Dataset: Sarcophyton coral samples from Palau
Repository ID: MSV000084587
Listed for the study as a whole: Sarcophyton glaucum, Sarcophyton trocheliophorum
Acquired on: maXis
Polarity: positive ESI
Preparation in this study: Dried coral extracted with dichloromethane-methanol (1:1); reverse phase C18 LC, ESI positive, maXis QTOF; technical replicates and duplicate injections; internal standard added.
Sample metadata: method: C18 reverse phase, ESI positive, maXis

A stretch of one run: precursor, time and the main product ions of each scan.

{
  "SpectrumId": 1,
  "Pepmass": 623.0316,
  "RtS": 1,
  "peak_mz": [289.9304,291.9260,331.9424,333.9385,351.9500,353.9457,373.9562,393.9627,395.9599,413.9701,415.9660,455.9819,457.9793,475.9893,477.9852,540.0037,541.0071,558.0150,559.0164,623.0323],
  "intensity": [5,4,10,4,7,5,4,19,4,12,11,16,5,18,32,86,9,30,4,100]
}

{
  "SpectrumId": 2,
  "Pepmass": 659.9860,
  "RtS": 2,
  "peak_mz": [325.2013,339.1853,340.1808,341.1979,342.2022,343.2138,345.2321,355.1736,355.2162,357.2019,359.2066,363.1308,582.0258,602.0200,622.0335],
  "intensity": [9,23,13,100,35,52,13,17,11,16,8,6,5,12,6]
}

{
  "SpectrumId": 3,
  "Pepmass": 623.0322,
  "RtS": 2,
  "peak_mz": [289.9303,331.9428,333.9398,351.9502,353.9468,373.9560,393.9633,413.9702,415.9658,455.9817,457.9803,475.9890,477.9858,478.9856,540.0037,541.0071,558.0148,623.0317],
  "intensity": [6,9,4,8,4,4,20,11,12,18,6,20,34,4,84,11,29,100]
}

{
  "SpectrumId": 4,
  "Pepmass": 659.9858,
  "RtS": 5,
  "peak_mz": [326.2148,339.1816,340.1885,341.1983,342.2041,343.1738,343.2135,345.1588,345.2281,355.1758,355.2147,357.1915,531.9591,602.0211,622.0206],
  "intensity": [6,31,17,100,18,8,34,5,18,11,7,21,5,14,9]
}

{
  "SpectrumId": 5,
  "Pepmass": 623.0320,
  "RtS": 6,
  "peak_mz": [289.9307,331.9439,351.9496,393.9633,395.9586,413.9703,415.9660,455.9815,457.9799,475.9899,477.9858,478.9828,540.0038,541.0068,558.0145,623.0317],
  "intensity": [6,10,7,18,4,13,13,17,6,19,35,4,87,11,29,100]
}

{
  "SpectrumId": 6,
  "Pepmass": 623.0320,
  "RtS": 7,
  "peak_mz": [269.9221,289.9301,290.9146,331.9437,351.9504,353.9459,393.9631,395.9604,413.9706,415.9666,455.9828,457.9787,475.9890,477.9846,540.0039,541.0074,558.0154,623.0323],
  "intensity": [5,6,4,10,6,4,19,4,11,11,17,6,19,34,85,9,27,100]
}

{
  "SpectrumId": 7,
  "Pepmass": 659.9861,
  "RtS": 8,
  "peak_mz": [269.0710,325.2077,327.2238,339.1821,340.1820,341.1987,342.2045,343.1780,343.2136,344.2161,345.1908,345.2276,347.1792,355.2100,356.2120,357.1966,358.1996,441.8430,454.8499,458.8270,540.0138,602.0182,622.0390],
  "intensity": [5,5,9,20,9,100,26,9,33,10,5,8,7,9,6,20,7,5,5,5,6,9,9]
}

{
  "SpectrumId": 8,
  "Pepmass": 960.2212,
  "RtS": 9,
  "peak_mz": [339.1830,340.1854,341.1993,342.2008,343.2123,357.1996,602.3713,622.0261,644.0117,645.0118],
  "intensity": [57,19,51,7,6,8,3,3,100,17]
}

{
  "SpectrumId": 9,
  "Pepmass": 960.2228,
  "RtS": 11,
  "peak_mz": [325.1994,339.1836,340.1853,341.1989,342.2011,343.2111,357.1962,622.0228,644.0129,645.0170],
  "intensity": [2,68,12,60,12,10,10,5,100,15]
}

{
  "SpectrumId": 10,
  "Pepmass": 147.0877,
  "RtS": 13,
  "peak_mz": [62.9448,78.9639,84.0094,84.0474,84.9242,85.0492,90.9550,98.9750,103.9788,105.9743,112.0474,121.9909,123.9864,130.0582,134.9803],
  "intensity": [6,5,7,100,4,4,3,3,7,8,3,11,10,3,3]
}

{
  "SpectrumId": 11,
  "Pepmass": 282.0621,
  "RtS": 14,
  "peak_mz": [182.0384,183.0441,210.0361,210.0721,211.0431,211.0755,222.0366,238.0693,239.0725,240.0756,282.0614],
  "intensity": [33,3,36,30,5,3,2,100,14,3,32]
}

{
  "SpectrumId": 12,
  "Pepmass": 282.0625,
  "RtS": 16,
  "peak_mz": [95.0184,120.0521,155.0585,161.0723,166.9221,171.0933,182.0377,183.0414,183.0985,186.9149,193.0758,195.0516,210.0367,210.0727,211.0384,211.0760,224.9194,227.0158,238.0695,238.9404,239.0741,240.2449,244.9027,252.9129,258.9584,262.9132,266.9988,282.0628],
  "intensity": [3,4,3,4,3,3,32,4,4,3,4,3,42,36,7,3,4,3,100,3,15,2,3,3,4,3,4,29]
}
